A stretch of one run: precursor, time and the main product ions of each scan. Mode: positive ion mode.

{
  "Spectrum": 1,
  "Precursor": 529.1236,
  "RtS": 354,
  "ions": [[207.020,9999],[193.008,5180],[361.107,4685],[191.051,2602],[345.086,2602],[359.102,2602],[177.033,1561],[360.109,1561],[375.074,1561],[383.047,1041],[75.909,520],[114.946,520],[142.040,520],[157.091,520],[192.053,520],[200.979,520],[244.086,520],[269.107,520],[347.053,520],[349.155,520],[353.074,520],[362.075,520]]
}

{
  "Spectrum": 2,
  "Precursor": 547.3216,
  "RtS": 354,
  "ions": [[547.318,9999],[530.290,649],[191.049,487],[294.168,487],[311.186,487],[207.020,325],[365.213,325],[382.225,325],[400.265,325],[114.133,162],[155.075,162],[164.948,162],[175.819,162],[183.126,162],[192.109,162],[192.991,162],[194.068,162],[210.901,162],[221.087,162],[224.767,162],[237.154,162],[238.838,162]]
}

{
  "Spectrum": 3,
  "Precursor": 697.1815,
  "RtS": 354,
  "ions": [[513.140,9999],[547.322,7856],[529.116,7441],[527.165,6786],[697.187,6220],[375.084,5000],[359.107,3750],[361.062,3750],[521.149,3750],[543.128,3750],[191.053,2500],[207.028,2500],[345.079,2500],[450.853,2500],[528.185,2500],[537.118,2500],[551.096,2500],[610.715,2500],[177.023,1250],[213.006,1250],[221.193,1250],[235.190,1250]]
}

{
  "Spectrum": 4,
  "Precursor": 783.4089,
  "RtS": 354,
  "ions": [[783.408,9999],[529.165,1296],[377.085,864],[513.165,864],[527.159,864],[51.014,432],[129.826,432],[183.809,432],[190.034,432],[207.026,432],[336.860,432],[342.853,432],[345.826,432],[358.101,432],[359.115,432],[361.025,432],[374.217,432],[398.703,432],[429.242,432],[431.180,432],[465.927,432],[489.824,432]]
}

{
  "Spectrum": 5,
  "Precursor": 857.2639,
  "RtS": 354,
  "ions": [[857.268,9999],[711.187,7890],[689.206,4489],[783.424,1680],[521.142,840],[527.169,840],[529.119,840],[543.131,840],[693.178,840],[835.273,840],[851.275,840],[159.161,420],[234.841,420],[300.154,420],[393.941,420],[409.241,420],[454.025,420],[457.421,420],[476.737,420],[513.162,420],[514.140,420],[520.677,420]]
}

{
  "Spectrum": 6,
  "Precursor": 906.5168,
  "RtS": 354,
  "ions": [[906.527,9999],[857.260,1028],[711.165,617],[760.267,617],[527.162,411],[833.195,411],[128.112,206],[201.196,206],[207.158,206],[222.963,206],[253.131,206],[311.701,206],[321.746,206],[352.905,206],[360.181,206],[369.707,206],[377.066,206],[431.738,206],[470.876,206],[513.136,206],[521.139,206],[523.728,206]]
}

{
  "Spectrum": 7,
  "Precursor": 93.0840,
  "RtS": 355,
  "ions": [[49.060,9999],[45.031,1999],[46.005,1999],[54.916,1999],[41.035,1714],[42.044,1714],[49.955,1714],[51.005,1714],[52.003,1714],[53.011,1714],[57.023,1714],[68.060,1714],[69.093,1714],[70.037,1714],[72.917,1714],[73.057,1714],[76.910,1714],[78.101,1714],[80.872,1714],[82.883,1714],[86.031,1714],[91.033,1714]]
}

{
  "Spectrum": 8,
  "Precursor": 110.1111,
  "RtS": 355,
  "ions": [[49.059,9999],[45.066,3125],[73.060,2876],[46.038,2536],[93.085,1514],[42.042,1329],[74.068,1025],[72.055,724],[41.035,576],[44.057,451],[48.053,262],[56.053,262]]
}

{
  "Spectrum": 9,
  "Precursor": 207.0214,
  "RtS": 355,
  "ions": [[49.059,9999],[73.057,9999],[112.009,9999],[81.062,5000],[83.049,5000],[92.930,5000],[93.061,5000],[102.005,5000],[122.083,5000],[122.980,5000],[135.871,5000],[143.043,5000],[146.098,5000],[174.956,5000],[176.106,5000],[147.959,4284],[148.116,4284],[149.067,4284],[150.071,4284],[151.955,4284],[157.075,4284],[157.823,4284]]
}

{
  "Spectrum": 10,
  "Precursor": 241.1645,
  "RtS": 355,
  "ions": [[241.166,9999],[58.066,1451],[84.082,1074],[196.101,709],[128.110,447],[70.066,359],[98.978,312],[98.098,254],[144.106,193],[168.109,133],[213.168,57]]
}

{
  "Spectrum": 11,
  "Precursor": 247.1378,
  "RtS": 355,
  "ions": [[241.166,9999],[72.082,2802],[84.045,1910],[86.103,986],[196.103,986],[247.141,986],[55.056,788],[58.067,788],[98.978,788],[69.071,591],[128.106,591],[130.053,591],[60.082,394],[70.065,394],[87.058,394],[100.111,394],[124.044,394],[126.098,394],[148.063,394],[184.103,394]]
}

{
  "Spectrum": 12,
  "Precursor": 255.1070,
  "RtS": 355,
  "ions": [[123.058,9999],[106.030,832],[55.018,623],[57.035,473],[80.050,378],[43.019,284],[69.034,284],[71.015,284],[78.037,284],[85.033,284]]
}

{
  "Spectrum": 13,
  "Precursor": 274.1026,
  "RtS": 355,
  "ions": [[123.060,9999],[70.068,7997],[96.046,3999],[106.030,3999],[125.026,3999],[132.044,3999],[199.011,3999],[52.913,1999],[57.036,1999],[60.047,1999],[61.032,1999],[72.087,1999],[87.051,1999],[103.965,1999],[105.057,1999],[120.054,1999],[121.035,1999],[122.070,1999],[140.084,1999],[141.057,1999],[141.163,1999],[143.018,1999]]
}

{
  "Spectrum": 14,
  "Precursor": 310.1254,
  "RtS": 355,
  "ions": [[121.029,9999],[196.064,6533],[167.041,4023],[112.043,3217],[151.044,3217],[213.137,3217],[70.067,2413],[120.046,2413],[123.049,2413],[136.040,2413],[150.059,2413],[172.068,2413],[178.055,2413],[197.059,2413],[55.018,1609],[60.047,1609],[68.055,1609],[84.045,1609],[95.048,1609],[96.047,1609],[97.030,1609],[98.061,1609]]
}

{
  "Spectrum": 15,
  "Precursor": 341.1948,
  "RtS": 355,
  "ions": [[155.082,9999],[70.067,5502],[116.073,5283],[226.126,3581],[127.088,1743],[136.064,1743],[209.096,1743],[90.038,1162],[101.071,1162],[180.114,1162],[181.106,1162],[187.109,1162],[198.138,1162],[208.112,1162],[244.141,1162],[43.043,581],[104.104,581],[110.072,581],[117.032,581],[119.989,581],[121.034,581],[126.827,581]]
}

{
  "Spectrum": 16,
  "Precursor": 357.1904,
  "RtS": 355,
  "ions": [[70.066,9999],[155.086,8568],[116.071,4006],[203.110,3376],[185.101,2942],[242.120,2942],[127.091,1765],[101.109,1177],[145.062,1177],[157.102,1177],[183.076,1177],[213.033,1177],[214.129,1177],[270.125,1177],[60.045,588],[84.088,588],[122.066,588],[129.102,588],[149.858,588],[156.073,588],[158.205,588],[163.064,588]]
}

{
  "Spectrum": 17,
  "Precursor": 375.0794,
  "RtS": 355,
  "ions": [[207.020,9999],[191.047,947],[70.069,379],[147.085,379],[155.088,379],[175.127,379],[244.156,379],[262.170,379]]
}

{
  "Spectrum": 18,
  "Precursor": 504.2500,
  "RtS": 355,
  "ions": [[72.083,9999],[270.151,6586],[242.162,4941],[486.238,4941],[74.061,3293],[99.059,3293],[171.081,3293],[191.055,3293],[201.130,3293],[207.024,3293],[235.104,3293],[359.112,3293],[41.955,1647],[109.004,1647],[131.121,1647],[143.119,1647],[181.973,1647],[192.053,1647],[209.019,1647],[234.755,1647],[243.051,1647],[262.108,1647]]
}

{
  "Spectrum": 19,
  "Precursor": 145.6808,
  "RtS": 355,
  "ions": [[87.049,9999],[43.020,8554],[45.036,7250],[60.084,4189],[58.067,881],[44.052,609],[41.041,291]]
}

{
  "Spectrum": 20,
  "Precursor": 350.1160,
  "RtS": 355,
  "ions": [[87.047,9999],[60.082,3506],[118.033,1008],[45.033,847],[58.065,834],[43.020,706],[76.021,706],[130.054,706],[203.058,706],[162.028,565],[84.045,424],[58.997,282],[100.027,282],[116.020,282],[146.127,282],[157.047,282],[170.035,282],[172.085,282],[179.054,282],[275.084,282]]
}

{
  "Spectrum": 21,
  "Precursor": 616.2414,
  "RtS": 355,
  "ions": [[359.107,9999],[521.143,9999],[191.043,6663],[207.025,6663],[267.303,6663],[325.820,6663],[350.146,6663],[413.240,6663],[448.166,6663],[512.542,6663],[559.106,6663],[582.871,6663],[587.705,6663],[41.983,3332],[49.938,3332],[130.047,3332],[152.035,3332],[161.860,3332],[171.035,3332],[209.035,3332],[217.138,3332],[222.990,3332]]
}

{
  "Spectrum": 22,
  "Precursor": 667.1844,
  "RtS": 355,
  "ions": [[499.124,9999],[521.139,9999],[191.053,6666],[345.092,6666],[359.115,6666],[513.124,6666],[81.899,3333],[150.131,3333],[200.899,3333],[207.025,3333],[310.064,3333],[319.979,3333],[331.097,3333],[373.225,3333],[374.130,3333],[379.340,3333],[386.150,3333],[391.468,3333],[401.382,3333],[407.172,3333],[433.419,3333],[480.910,3333]]
}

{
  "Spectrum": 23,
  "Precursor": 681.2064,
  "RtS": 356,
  "ions": [[513.146,9999],[527.166,2389],[681.202,1929],[345.092,1838],[359.105,1612],[535.133,1025],[191.053,791],[549.145,475],[82.931,316],[141.027,316],[177.038,316],[316.016,316],[331.064,316],[367.082,316],[375.096,316],[499.109,316],[673.222,316]]
}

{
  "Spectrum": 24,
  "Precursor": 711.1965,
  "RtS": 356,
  "ions": [[543.135,9999],[527.169,9052],[375.079,4016],[359.099,3181],[711.192,2534],[565.114,1514],[207.025,1215],[191.049,649],[397.066,649],[513.153,649],[381.099,432],[521.171,432],[560.093,432],[651.926,432],[695.215,432],[216.208,216],[218.223,216],[218.775,216],[228.810,216],[229.069,216],[242.731,216],[246.995,216]]
}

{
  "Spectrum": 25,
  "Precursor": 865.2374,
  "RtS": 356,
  "ions": [[543.138,9999],[527.162,9186],[719.223,5816],[529.123,5703],[697.169,4740],[528.173,3890],[681.202,3890],[711.195,3890],[513.156,3111],[359.097,2334],[375.077,2334],[733.183,2334],[426.957,1556],[476.461,1556],[521.133,1556],[544.137,1556],[565.103,1556],[695.248,1556],[696.231,1556],[717.242,1556],[857.256,1556],[196.224,778]]
}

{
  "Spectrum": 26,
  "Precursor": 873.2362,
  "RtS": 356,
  "ions": [[873.238,9999],[705.170,9379],[727.179,8993],[689.203,6513],[207.025,3257],[278.031,3257],[473.426,3257],[527.175,3257],[529.129,3257],[529.928,3257],[537.135,3257],[543.131,3257],[607.712,3257],[630.404,3257],[646.251,3257],[653.190,3257],[695.230,3257],[855.414,3257],[865.266,3257],[186.826,1628],[197.918,1628],[243.867,1628]]
}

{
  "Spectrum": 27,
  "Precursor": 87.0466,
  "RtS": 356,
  "ions": [[70.030,9999],[45.952,5000],[41.026,4284],[42.040,4284],[43.943,4284],[45.034,4284],[47.947,4284],[48.922,4284],[50.032,4284],[53.039,4284],[56.031,4284],[57.036,4284],[58.979,4284],[69.886,4284],[70.908,4284],[71.021,4284],[71.984,4284],[75.990,4284]]
}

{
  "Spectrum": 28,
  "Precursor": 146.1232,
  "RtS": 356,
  "ions": [[87.047,9999],[43.020,7431],[45.036,7177],[60.083,4770],[58.066,567],[44.051,483]]
}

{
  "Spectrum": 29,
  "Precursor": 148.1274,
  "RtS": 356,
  "ions": [[85.050,9999],[84.047,3047],[87.047,2181],[57.055,917],[60.083,848],[56.049,784],[42.043,732],[74.008,715],[41.040,618],[43.019,537],[45.034,327],[89.053,282]]
}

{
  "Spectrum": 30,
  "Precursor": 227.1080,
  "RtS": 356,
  "ions": [[85.051,9999],[84.050,5659],[56.053,3396],[124.011,3396],[45.034,2264],[57.056,2264],[74.003,2264],[86.039,2264],[42.039,1132],[60.064,1132],[91.002,1132],[95.061,1132],[101.014,1132],[106.036,1132],[110.076,1132],[112.086,1132],[114.094,1132],[125.021,1132],[152.026,1132],[157.037,1132],[164.128,1132],[186.026,1132]]
}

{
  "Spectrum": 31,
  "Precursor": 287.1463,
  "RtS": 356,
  "ions": [[70.066,9999],[127.090,1355],[86.027,903],[115.056,903],[149.040,903],[155.083,903],[57.035,452],[87.056,452],[116.072,452],[120.082,452],[123.057,452],[125.023,452],[171.067,452],[176.846,452],[186.909,452],[190.075,452],[200.119,452],[201.256,452],[212.100,452],[215.813,452],[236.754,452],[274.995,452]]
}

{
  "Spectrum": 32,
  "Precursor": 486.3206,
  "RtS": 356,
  "ions": [[486.319,9999],[191.047,3205],[310.737,1283],[424.278,1283],[468.309,1283],[469.325,1283],[70.065,641],[96.897,641],[106.128,641],[155.976,641],[199.122,641],[207.108,641],[219.106,641],[225.109,641],[229.146,641],[237.134,641],[254.178,641],[282.244,641],[284.131,641],[306.092,641],[318.083,641],[340.051,641]]
}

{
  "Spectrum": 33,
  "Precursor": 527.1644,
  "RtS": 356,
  "ions": [[359.107,9999],[191.047,6703],[527.162,1947],[381.097,1169]]
}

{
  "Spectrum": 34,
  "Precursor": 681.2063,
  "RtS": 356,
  "ions": [[513.150,9999],[359.107,9545],[191.049,7529],[527.169,4585],[535.143,2629],[681.213,2629],[381.091,1971],[673.207,1971],[173.033,1315],[273.713,1315],[345.092,1315],[367.063,1315],[450.078,1315],[521.146,1315],[574.867,1315],[664.488,1315],[151.099,657],[183.122,657],[215.194,657],[220.229,657],[226.274,657],[232.029,657]]
}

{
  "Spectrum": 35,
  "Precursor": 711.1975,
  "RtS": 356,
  "ions": [[527.166,9999],[543.141,9799],[375.079,4763],[359.107,3220],[711.203,3220],[207.021,1684],[565.124,1684],[513.156,1263],[191.055,842],[229.290,842],[381.091,842],[397.072,842],[681.216,842],[681.348,842],[689.203,842],[156.066,421],[195.860,421],[252.088,421],[254.006,421],[316.169,421],[360.080,421],[361.949,421]]
}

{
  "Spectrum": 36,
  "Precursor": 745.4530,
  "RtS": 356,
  "ions": [[745.457,9999],[543.141,133],[727.452,107],[527.179,80],[191.039,53],[599.391,53],[646.580,53],[709.686,53],[711.207,53],[728.422,53],[743.110,53]]
}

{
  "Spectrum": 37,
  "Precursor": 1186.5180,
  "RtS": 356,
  "ions": [[745.464,9999],[1186.533,3288],[743.152,441],[942.213,441],[149.071,221],[191.236,221],[222.992,221],[302.814,221],[319.009,221],[354.885,221],[399.439,221],[403.347,221],[431.738,221],[438.081,221],[483.033,221],[487.556,221],[531.168,221],[587.825,221],[596.521,221],[597.088,221],[613.396,221],[617.381,221]]
}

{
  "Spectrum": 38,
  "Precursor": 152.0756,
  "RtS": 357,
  "ions": [[107.077,9999],[54.084,2500],[69.102,2500],[77.031,2500],[92.055,2500],[106.073,2500],[108.045,2500],[117.934,2500],[134.060,2500],[152.075,2500],[42.000,2142],[56.978,2142],[59.090,2142],[59.969,2142],[61.046,2142],[61.900,2142],[62.998,2142],[65.041,2142],[105.047,2142],[111.068,2142],[113.963,2142],[114.099,2142]]
}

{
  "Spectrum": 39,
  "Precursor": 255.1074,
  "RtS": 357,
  "ions": [[123.058,9999],[106.031,823],[57.034,576],[97.031,461],[69.033,346],[80.051,346],[43.022,230],[55.020,230],[59.050,230],[61.028,230],[73.033,230],[78.037,230],[85.038,230],[87.048,230],[115.044,230],[125.002,230],[180.177,230]]
}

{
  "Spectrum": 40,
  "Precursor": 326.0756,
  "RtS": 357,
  "ions": [[282.050,9999],[123.063,5165],[207.012,5165],[223.982,3442],[40.976,1721],[59.051,1721],[76.042,1721],[106.033,1721],[107.895,1721],[115.037,1721],[118.980,1721],[124.131,1721],[135.014,1721],[137.987,1721],[152.040,1721],[171.061,1721],[191.086,1721],[196.219,1721],[202.012,1721],[203.094,1721],[204.008,1721],[211.005,1721]]
}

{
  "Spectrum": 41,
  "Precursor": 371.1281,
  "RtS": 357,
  "ions": [[136.067,9999],[111.047,5107],[97.030,4087],[101.065,2043],[129.062,2043],[175.125,2043],[239.166,2043],[40.946,1022],[57.071,1022],[70.079,1022],[71.088,1022],[81.082,1022],[98.061,1022],[100.864,1022],[128.892,1022],[130.170,1022],[140.125,1022],[150.907,1022],[159.077,1022],[160.036,1022],[181.176,1022],[185.073,1022]]
}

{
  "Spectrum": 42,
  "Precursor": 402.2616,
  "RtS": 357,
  "ions": [[402.263,9999],[191.045,5000],[213.026,5000],[234.047,5000],[271.156,5000],[289.180,5000],[40.984,2500],[70.064,2500],[76.007,2500],[100.049,2500],[129.057,2500],[135.864,2500],[136.061,2500],[163.053,2500],[176.997,2500],[204.111,2500],[208.049,2500],[222.938,2500],[226.168,2500],[228.964,2500],[237.024,2500],[240.141,2500]]
}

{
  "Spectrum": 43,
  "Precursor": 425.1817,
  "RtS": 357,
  "ions": [[326.106,9999],[130.050,6000],[279.110,6000],[103.090,3999],[43.047,1999],[66.920,1999],[85.032,1999],[126.089,1999],[132.103,1999],[147.090,1999],[152.066,1999],[168.977,1999],[174.027,1999],[175.175,1999],[178.062,1999],[191.041,1999],[194.209,1999],[204.931,1999],[217.824,1999],[221.846,1999],[236.118,1999],[243.013,1999]]
}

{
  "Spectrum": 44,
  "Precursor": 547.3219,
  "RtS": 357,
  "ions": [[547.324,9999],[400.247,505],[311.193,331],[70.067,249],[294.165,249],[365.210,249],[382.238,249],[393.238,249],[512.271,249],[127.089,166],[155.091,166],[191.049,166],[207.020,166],[211.127,166],[237.140,166],[266.169,166],[340.209,166],[354.229,166],[530.303,166],[545.626,166],[163.071,83],[172.985,83]]
}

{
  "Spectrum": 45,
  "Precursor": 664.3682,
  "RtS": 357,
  "ions": [[547.315,9999],[428.060,1877],[524.078,1877],[191.047,1252],[232.088,1252],[456.096,1252],[527.159,1252],[529.142,1252],[609.125,1252],[640.322,1252],[647.351,1252],[194.142,626],[195.052,626],[199.972,626],[207.016,626],[210.980,626],[219.266,626],[224.186,626],[225.051,626],[289.106,626],[311.153,626],[314.708,626]]
}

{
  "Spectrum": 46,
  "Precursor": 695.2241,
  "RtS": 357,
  "ions": [[527.162,9999],[695.218,2324],[359.107,2035],[549.154,1634],[191.043,616],[381.091,451]]
}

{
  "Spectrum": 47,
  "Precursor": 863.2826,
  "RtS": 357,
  "ions": [[863.282,9999],[527.168,9115],[695.229,3913],[717.207,2273],[359.107,683],[549.144,683],[695.366,683],[381.099,341],[695.863,341],[860.604,341]]
}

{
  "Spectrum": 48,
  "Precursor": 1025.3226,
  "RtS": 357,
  "ions": [[879.236,9999],[863.286,7081],[527.168,3571],[689.224,3571],[717.215,3571],[863.422,3571],[681.186,2379],[695.210,2379],[733.163,2379],[857.276,2379],[995.190,2379],[194.769,1190],[251.140,1190],[273.020,1190],[283.137,1190],[323.063,1190],[340.935,1190],[343.058,1190],[382.865,1190],[402.858,1190],[526.736,1190],[528.150,1190]]
}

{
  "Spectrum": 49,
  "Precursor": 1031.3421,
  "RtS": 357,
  "ions": [[695.233,9999],[885.276,7735],[863.273,6249],[527.168,3750],[879.256,2500],[958.671,2500],[1025.355,2500],[319.197,1250],[321.141,1250],[340.797,1250],[430.871,1250],[433.462,1250],[435.519,1250],[437.424,1250],[501.396,1250],[512.783,1250],[522.304,1250],[524.081,1250],[528.498,1250],[534.278,1250],[534.772,1250],[541.206,1250]]
}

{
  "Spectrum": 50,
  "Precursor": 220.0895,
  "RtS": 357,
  "ions": [[84.046,9999],[130.055,3427],[56.049,540],[85.034,540],[102.059,540],[41.040,270],[45.035,270],[86.063,270],[90.040,270],[112.058,270],[147.063,270],[168.187,270],[174.131,270],[177.141,270],[183.150,270],[199.066,270],[217.783,270],[42.998,231],[46.042,231],[47.021,231],[49.905,231],[148.846,231]]
}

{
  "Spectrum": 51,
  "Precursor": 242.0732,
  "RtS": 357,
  "ions": [[58.065,9999],[84.084,6346],[197.106,5075],[98.981,3807],[59.070,2538],[99.979,2538],[100.112,2538],[100.975,2538],[102.058,2538],[116.073,2538],[128.109,2538],[46.018,1269],[56.053,1269],[70.072,1269],[82.043,1269],[85.090,1269],[98.096,1269],[99.106,1269],[115.050,1269],[125.081,1269],[129.074,1269],[135.838,1269]]
}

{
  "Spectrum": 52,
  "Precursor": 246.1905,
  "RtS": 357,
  "ions": [[84.082,9999],[72.082,9135],[130.089,5034],[70.069,4028],[242.164,3022],[55.057,2014],[98.979,2014],[129.103,2014],[49.895,1007],[60.045,1007],[62.982,1007],[71.053,1007],[79.034,1007],[84.980,1007],[98.103,1007],[100.050,1007],[109.070,1007],[111.093,1007],[120.006,1007],[120.143,1007],[123.032,1007],[125.016,1007]]
}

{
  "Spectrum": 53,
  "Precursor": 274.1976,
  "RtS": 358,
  "ions": [[70.067,9999],[175.129,1733],[152.114,1300],[274.199,1300],[72.087,867],[84.082,867],[112.089,867],[116.076,867],[130.095,867],[132.048,867],[158.104,867],[214.162,867],[257.167,867],[58.018,433],[67.053,433],[79.065,433],[95.067,433],[96.871,433],[97.079,433],[99.056,433],[100.022,433],[107.050,433]]
}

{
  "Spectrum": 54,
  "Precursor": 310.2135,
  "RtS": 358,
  "ions": [[121.032,9999],[167.041,5239],[70.072,4189],[197.043,4189],[98.063,3142],[101.062,3142],[126.060,3142],[130.053,3142],[172.068,3142],[180.075,3142],[209.049,3142],[213.133,3142],[214.078,3142],[236.133,3142],[60.047,2095],[65.045,2095],[68.052,2095],[93.037,2095],[97.066,2095],[106.066,2095],[110.065,2095],[112.043,2095]]
}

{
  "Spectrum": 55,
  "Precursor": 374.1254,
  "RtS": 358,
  "ions": [[182.047,9999],[228.051,7499],[150.061,5000],[167.992,5000],[213.131,5000],[70.073,2500],[86.094,2500],[99.056,2500],[107.047,2500],[107.985,2500],[112.028,2500],[116.020,2500],[121.032,2500],[124.044,2500],[129.103,2500],[130.060,2500],[132.053,2500],[138.063,2500],[141.016,2500],[142.040,2500],[145.072,2500],[146.986,2500]]
}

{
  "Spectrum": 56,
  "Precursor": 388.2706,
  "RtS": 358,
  "ions": [[129.106,9999],[111.047,4226],[84.084,3059],[101.065,2295],[123.077,1529],[147.073,1529],[155.124,1529],[185.138,1529],[197.169,1529],[242.201,1529],[70.064,765],[71.092,765],[97.878,765],[113.133,765],[115.058,765],[131.057,765],[134.008,765],[136.028,765],[137.064,765],[157.029,765],[162.848,765],[168.970,765]]
}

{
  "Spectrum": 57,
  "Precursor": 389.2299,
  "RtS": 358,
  "ions": [[389.227,9999],[175.127,3464],[158.098,2524],[259.147,2304],[74.061,1592],[116.073,1592],[144.080,1592],[70.068,1273],[129.113,955],[241.135,955],[345.209,955],[371.227,955],[46.067,637],[72.081,637],[86.063,637],[100.056,637],[111.047,637],[112.088,637],[113.073,637],[114.071,637],[115.094,637],[130.065,637]]
}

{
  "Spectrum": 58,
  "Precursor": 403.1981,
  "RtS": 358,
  "ions": [[84.052,9999],[115.091,9999],[156.076,9999],[175.125,9999],[235.063,9999],[315.245,9999],[385.211,9999],[389.238,9999],[70.073,5000],[82.979,5000],[89.073,5000],[123.043,5000],[129.057,5000],[136.990,5000],[147.077,5000],[158.091,5000],[171.076,5000],[184.091,5000],[191.047,5000],[196.109,5000],[202.258,5000],[211.965,5000]]
}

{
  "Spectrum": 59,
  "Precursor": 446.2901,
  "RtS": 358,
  "ions": [[446.287,9999],[333.197,2763],[211.125,1780],[86.096,712],[191.047,712],[219.014,712],[219.143,712],[232.204,712],[278.085,712],[315.185,712],[358.229,712],[403.216,712],[411.248,712],[130.145,356],[149.053,356],[152.062,356],[153.101,356],[169.105,356],[173.131,356],[183.078,356],[201.130,356],[208.972,356]]
}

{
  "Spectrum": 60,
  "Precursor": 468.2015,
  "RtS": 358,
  "ions": [[292.120,9999],[446.284,9999],[333.207,5000],[375.160,5000],[432.176,5000],[42.996,2500],[86.100,2500],[112.905,2500],[119.989,2500],[142.833,2500],[157.116,2500],[182.017,2500],[183.798,2500],[191.053,2500],[216.809,2500],[219.077,2500],[222.082,2500],[226.126,2500],[234.251,2500],[235.091,2500],[241.908,2500],[250.099,2500]]
}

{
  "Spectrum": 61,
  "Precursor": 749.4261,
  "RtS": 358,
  "ions": [[749.425,9999],[468.220,1160],[59.991,580],[141.931,580],[182.930,580],[185.166,580],[191.057,580],[252.717,580],[324.656,580],[325.956,580],[334.337,580],[339.703,580],[347.309,580],[359.110,580],[375.098,580],[413.097,580],[424.266,580],[446.800,580],[451.470,580],[453.348,580],[458.112,580],[463.376,580]]
}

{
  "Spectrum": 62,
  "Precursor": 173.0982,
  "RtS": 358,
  "ions": [[100.077,9999],[56.051,6664],[70.070,6664],[82.068,6664],[84.045,6664],[85.012,6664],[110.063,6664],[63.930,3332],[67.054,3332],[85.988,3332],[95.063,3332],[101.069,3332],[102.042,3332],[103.969,3332],[107.928,3332],[111.049,3332],[116.068,3332],[125.093,3332],[127.037,3332],[130.041,3332],[146.064,3332],[44.066,2856]]
}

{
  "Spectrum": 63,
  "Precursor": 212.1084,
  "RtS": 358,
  "ions": [[45.035,9999],[84.086,9999],[127.091,9999],[167.085,9999],[176.782,9999],[68.021,5000],[82.067,5000],[98.061,5000],[100.074,5000],[108.995,5000],[110.003,5000],[119.061,5000],[147.063,5000],[152.056,5000],[154.085,5000],[157.206,5000],[166.092,5000],[168.189,5000],[170.213,5000],[181.212,5000],[195.077,5000],[140.985,4284]]
}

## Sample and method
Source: Homo sapiens
MS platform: ABI Sciex 6600 TripleTOF
Genotype: wild type
Material: breast cancer cells
Strain: MCF-7
Run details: chromatography: Reversed phase; ACQUITY UPLC BEH Amide (100 x 2.1mm,1.7um)
Data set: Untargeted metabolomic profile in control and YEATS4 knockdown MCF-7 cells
